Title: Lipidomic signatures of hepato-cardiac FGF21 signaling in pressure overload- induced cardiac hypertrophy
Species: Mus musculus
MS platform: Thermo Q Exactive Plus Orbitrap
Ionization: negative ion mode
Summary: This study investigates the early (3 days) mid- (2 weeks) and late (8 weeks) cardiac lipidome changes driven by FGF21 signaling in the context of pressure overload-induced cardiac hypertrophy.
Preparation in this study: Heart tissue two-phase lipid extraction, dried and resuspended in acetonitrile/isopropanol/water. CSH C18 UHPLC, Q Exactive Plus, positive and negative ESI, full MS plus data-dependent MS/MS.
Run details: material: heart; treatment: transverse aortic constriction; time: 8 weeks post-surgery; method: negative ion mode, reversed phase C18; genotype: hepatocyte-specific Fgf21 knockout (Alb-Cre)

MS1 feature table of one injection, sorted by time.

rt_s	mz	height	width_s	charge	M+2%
10	218.877	1.3e5	3	-	-
10	210.848	7.2e4	2	-	-
11	161.893	3.6e5	5	-	-
13	216.853	2.4e5	3	-	-
16	158.081	2.2e5	3	-	-
16	210.848	7.2e4	5	-	-
18	210.848	7.7e4	7	-	-
24	161.893	3.5e5	6	-	-
24	330.857	2.9e5	8	-	-
24	158.081	2.7e5	10	-	-
24	178.858	1.2e5	5	-	-
26	158.885	2.5e5	21	-	-
30	190.858	2.0e5	2	-	-
30	192.855	1.4e5	2	-	-
31	210.845	3.2e5	9	-	-
31	151.888	1.4e5	9	-	-
31	220.821	1.0e5	9	-	-
33	192.928	1.9e5	9	-	-
33	232.986	1.7e5	11	-	-
33	243.077	8.2e4	11	-	-
35	207.010	2.3e5	6	-	-
35	206.988	1.3e5	7	-	-
35	244.973	1.2e5	6	-	-
35	249.000	8.1e4	8	-	-
37	260.969	2.1e5	6	-	-
37	173.081	1.9e5	11	-	-
37	201.112	1.1e5	13	-	-
37	217.924	1.1e5	8	-	-
37	180.889	8.7e4	18	-	-
37	177.888	8.5e4	24	-	-
37	186.986	8.3e4	6	-	-
39	219.878	3.5e5	10	-	-
39	216.879	2.9e5	68	-	-
39	157.884	2.8e5	33	-	-
39	224.880	2.3e5	22	-	-
39	184.863	2.2e5	18	-	-
39	218.877	2.1e5	14	-	-
39	274.957	1.7e5	6	-	-
39	243.953	8.3e4	10	-	-
39	306.910	7.4e4	15	-	-
39	201.849	6.9e4	13	-	-
41	176.858	1.7e5	15	-	-
41	307.907	1.3e5	13	-	-
41	244.904	1.0e5	35	-	-
41	175.968	8.9e4	10	-	-
41	176.929	6.3e4	19	-	-
43	192.958	1.6e5	13	-	-
43	209.154	1.3e5	4	-	-
43	306.940	1.1e5	10	-	-
43	167.106	9.4e4	7	-	-
43	314.869	7.6e4	12	-	-
43	160.917	6.7e4	7	-	-
43	173.117	6.3e4	8	-	-
44	326.188	2.6e5	8	-	-
45	200.939	2.7e5	7	-	-
45	156.980	2.1e5	6	-	-
45	236.930	1.6e5	8	-	-
45	233.930	1.4e5	5	-	-
45	273.017	1.3e5	5	-	-
45	241.144	1.3e5	9	-	-
45	160.973	1.0e5	6	-	-
45	234.929	9.6e4	10	-	-
45	401.006	9.4e4	6	-	-
45	232.929	7.5e4	9	-	-
45	281.006	7.2e4	5	-	-
45	154.991	6.9e4	10	-	-
45	205.008	6.9e4	8	-	-
45	473.283	6.9e4	7	-	-
45	483.008	6.6e4	11	-	-
45	451.040	6.5e4	9	-	-
45	207.004	6.4e4	10	-	-
45	397.011	6.3e4	7	-	-
45	247.818	6.2e4	11	-	-
45	223.019	5.8e4	18	-	-
47	201.940	3.2e5	20	-	-
47	203.940	2.7e5	6	-	-
47	279.164	2.6e5	6	-	-
47	206.942	2.4e5	8	-	-
47	316.908	1.5e5	5	-	-
47	313.239	1.4e5	7	-	-
47	324.898	1.3e5	12	-	-
47	297.878	6.6e4	10	-	-
47	545.025	6.5e4	7	-	-
47	337.856	6.3e4	33	-	-
47	202.862	6.1e4	13	-	-
47	307.002	6.1e4	20	-	-
48	330.857	2.7e5	42	1	11
48	176.858	1.4e5	16	-	-
48	209.948	1.4e5	16	-	-
48	194.081	8.9e4	5	-	-
49	394.297	3.1e5	2	-	-
49	566.882	2.3e5	3	-	-
49	325.181	1.9e5	8	-	-
49	568.879	1.9e5	4	-	-
49	522.874	1.3e5	2	-	-
49	275.169	1.2e5	4	-	-
49	421.227	1.2e5	3	-	-
49	564.885	1.1e5	3	-	-
49	680.860	7.8e4	2	-	-
49	682.857	6.6e4	3	-	-
49	206.878	6.2e4	29	-	-
50	353.201	2.1e5	4	-	-
50	190.858	1.7e5	13	-	-
50	269.212	1.5e5	5	-	-
50	208.848	1.2e5	16	-	-
50	192.855	1.0e5	13	-	-
50	168.835	6.8e4	10	-	-
51	850.818	2.7e5	4	-	-
51	251.201	1.7e5	3	-	-
51	218.877	1.5e5	14	-	-
51	968.790	1.5e5	4	1	56
51	586.315	1.2e5	4	1	-
51	208.097	1.1e5	3	-	-
51	960.802	8.8e4	4	-	-
51	962.799	2.6e5	4	1	-
51	852.815	2.3e5	4	-	-
51	848.821	1.8e5	4	-	-
51	854.812	1.1e5	4	-	-
51	397.227	9.3e4	4	-	-
51	172.829	5.8e4	15	-	-
52	484.328	3.3e5	4	1	-
52	296.104	1.2e5	3	-	-
53	660.882	1.4e5	4	-	-
53	774.860	1.3e5	3	-	-
53	772.863	1.0e5	3	-	-
53	658.886	1.0e5	3	-	-
53	562.315	9.8e4	5	-	-
53	776.857	7.5e4	3	-	-
54	158.892	3.6e5	16	-	-
55	1056.799	7.4e4	5	-	-
55	245.004	5.8e4	15	-	-
56	233.154	3.0e5	4	1	-
56	610.193	1.5e5	5	-	-
56	227.201	1.3e5	4	-	-
56	611.191	1.1e5	6	1	-
56	552.310	1.1e5	4	-	-
56	576.243	1.1e5	4	-	-
56	530.250	6.5e4	4	-	-
56	315.254	6.3e4	5	-	-
58	460.328	1.7e5	3	-	-
59	722.123	2.0e5	4	1	-
59	538.315	1.6e5	4	-	-
60	504.310	1.8e5	6	1	-
60	614.347	1.7e5	4	-	-
60	253.217	1.1e5	3	-	-
60	678.309	7.8e4	6	-	-
60	159.884	2.7e5	19	-	-
60	293.176	1.6e5	24	-	-
60	247.824	1.2e5	35	-	-
60	337.206	1.2e5	3	-	-
61	486.344	1.3e5	4	1	-
61	267.197	5.9e4	3	-	-
62	297.244	3.0e5	4	1	-
62	526.294	1.1e5	3	-	-
63	488.304	2.7e5	4	1	-
63	514.320	2.4e5	7	1	-
63	468.333	1.2e5	4	-	-
63	526.315	1.1e5	4	-	-
63	528.274	8.4e4	4	-	-
64	381.232	6.1e4	3	-	-
65	590.347	2.9e5	5	1	-
65	536.300	2.4e5	4	1	-
65	218.877	1.3e5	6	-	-
65	250.145	1.6e5	4	-	-
65	176.858	8.2e4	4	-	-
67	210.848	7.8e4	10	-	-
67	311.202	3.3e5	4	-	-
67	249.149	1.5e5	4	-	-
68	680.379	6.4e4	3	-	-
69	564.204	1.7e5	3	-	-
69	567.201	1.6e5	4	-	-
69	613.207	1.5e5	4	-	-
69	540.322	1.3e5	4	-	-
69	612.209	1.1e5	4	-	-
69	532.266	9.5e4	3	-	-
69	566.204	9.4e4	4	-	-
69	176.858	6.5e4	6	-	-
70	219.832	6.4e4	25	-	-
72	624.352	1.5e5	5	1	-
72	959.612	8.5e4	6	-	-
72	349.013	6.2e4	6	-	-
73	158.081	3.1e5	99	-	-
73	688.262	2.5e5	7	-	-
73	321.220	1.7e5	14	-	-
73	480.300	1.5e5	6	-	-
73	608.319	1.0e5	5	-	-
73	839.619	9.0e4	7	-	-
74	654.309	3.0e5	7	1	-
74	859.588	2.9e5	5	1	-
74	689.259	2.3e5	5	1	-
74	530.302	1.8e5	4	-	-
74	557.321	1.4e5	5	-	-
74	218.877	1.3e5	28	-	-
74	444.334	7.9e4	4	-	-
74	212.997	7.5e4	47	-	-
74	762.601	6.4e4	6	-	-
76	299.259	7.0e4	5	-	-
77	281.249	2.3e5	5	1	-
77	295.228	1.1e5	3	-	-
77	470.349	5.8e4	4	-	-
